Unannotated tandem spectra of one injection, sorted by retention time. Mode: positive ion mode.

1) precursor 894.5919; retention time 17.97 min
212.201;8.7
240.232;4.1
283.121;4.7
326.175;5.7
356.173;17.5
364.218;4.9
384.205;8.5
400.239;4.1
425.230;5.9
434.297;4.1
443.244;5.3
494.292;5.0
512.304;7.6
596.334;12.9
611.371;4.7
624.365;24.1
625.370;5.3
639.400;8.9
680.428;3.8
708.457;10.3
821.541;5.2
894.592;100.0

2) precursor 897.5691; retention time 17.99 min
212.200;27.2
240.232;12.8
356.175;11.4
364.218;20.1
382.227;10.4
400.239;18.8
406.263;11.4
434.295;22.1
466.262;14.6
482.305;11.3
484.272;16.2
494.290;23.1
512.304;27.3
513.305;11.1
596.334;55.4
597.337;23.9
624.366;100.0
625.367;48.5
626.368;14.4
894.593;51.5
895.595;39.3
897.572;23.7

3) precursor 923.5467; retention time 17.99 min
178.120;4.3
232.166;4.4
234.183;9.8
248.161;5.9
250.178;8.1
256.061;4.7
265.188;7.4
278.208;4.6
293.219;4.3
336.110;10.4
337.118;12.0
338.125;10.7
355.130;3.9
364.142;5.2
365.150;5.7
366.108;3.8
366.156;4.2
368.124;5.9
369.132;4.1
920.552;14.8
921.555;15.2
923.545;100.0

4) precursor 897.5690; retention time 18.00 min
212.200;21.8
240.232;12.1
364.217;15.3
382.227;8.5
400.238;13.5
406.264;9.9
434.296;16.5
452.306;9.6
466.263;15.2
482.302;10.4
484.271;12.9
494.291;15.7
512.302;19.9
594.364;8.5
596.334;51.6
597.336;22.4
624.365;100.0
625.367;36.5
626.369;10.5
894.595;26.5
895.594;24.3
897.570;18.3

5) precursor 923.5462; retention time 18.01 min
178.120;4.7
234.182;9.3
248.164;5.6
250.177;7.6
256.061;6.5
262.214;4.9
265.188;8.5
278.208;5.4
293.218;4.3
294.178;4.9
336.112;11.8
337.118;9.9
338.125;11.0
355.129;4.4
364.143;5.5
365.147;4.2
368.126;4.9
369.127;4.2
651.354;4.8
920.555;21.3
921.554;19.1
923.546;100.0

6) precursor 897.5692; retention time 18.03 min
212.201;24.1
240.231;11.6
364.217;18.8
382.228;9.0
400.238;18.7
434.295;16.7
452.307;11.0
464.294;9.5
466.278;14.2
482.305;10.7
484.273;15.8
494.292;17.7
512.303;24.6
513.306;9.0
596.335;53.3
597.337;20.9
624.364;100.0
625.367;41.9
626.368;10.0
894.592;17.3
895.597;15.6
897.572;22.0

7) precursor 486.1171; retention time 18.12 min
179.065;9.2
193.079;8.9
195.094;12.3
257.017;4.6
275.028;19.1
277.042;12.4
287.039;5.1
292.031;12.2
293.038;97.4
294.037;11.0
295.036;31.8
303.034;55.7
304.036;6.5
305.033;16.9
486.117;100.0

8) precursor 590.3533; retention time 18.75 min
73.052;5.7
86.060;6.7
114.090;5.8
157.146;33.1
158.151;5.9
212.201;4.1
227.212;14.8
244.214;100.0
245.217;15.6
274.212;8.3
504.225;8.1

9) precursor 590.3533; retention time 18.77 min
86.060;6.5
114.091;4.8
128.106;4.0
157.146;33.6
189.136;5.0
227.211;13.1
244.214;100.0
245.218;15.1
274.212;9.1
504.223;7.3
505.228;4.2

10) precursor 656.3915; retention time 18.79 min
155.144;9.0
222.222;8.5
240.232;14.2
244.098;7.8
270.101;12.2
288.113;18.0
290.105;9.4
295.160;11.8
311.153;8.0
312.164;12.6
313.171;19.8
324.150;24.1
325.155;25.7
327.172;16.6
357.146;12.9
415.262;7.7
429.276;13.3
596.394;58.6
597.400;21.6
626.390;67.9
627.397;24.5
656.390;100.0

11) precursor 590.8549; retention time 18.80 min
73.052;5.5
86.060;9.1
100.075;7.3
114.090;6.5
117.090;4.1
127.111;5.1
157.146;33.8
189.139;5.2
227.212;14.0
244.214;100.0
245.217;16.2
274.212;8.2
453.749;4.6
504.223;7.1

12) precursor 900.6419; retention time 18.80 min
212.200;9.1
240.232;19.4
316.181;45.8
317.184;8.9
318.221;5.2
334.192;23.7
344.212;75.3
345.215;12.4
362.223;46.8
363.227;7.7
403.252;5.4
431.281;7.2
599.406;100.0
600.409;30.8
601.412;4.7
627.437;53.3
628.439;17.9

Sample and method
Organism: Burkholderia cenocepacia
MS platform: impact II
Sample: genotype: hmgA mutant (pyomelanin-producing); method: positive mode, impact II; extract: ethyl acetate; strain: K56-2; medium: M9 minimal medium
Dataset: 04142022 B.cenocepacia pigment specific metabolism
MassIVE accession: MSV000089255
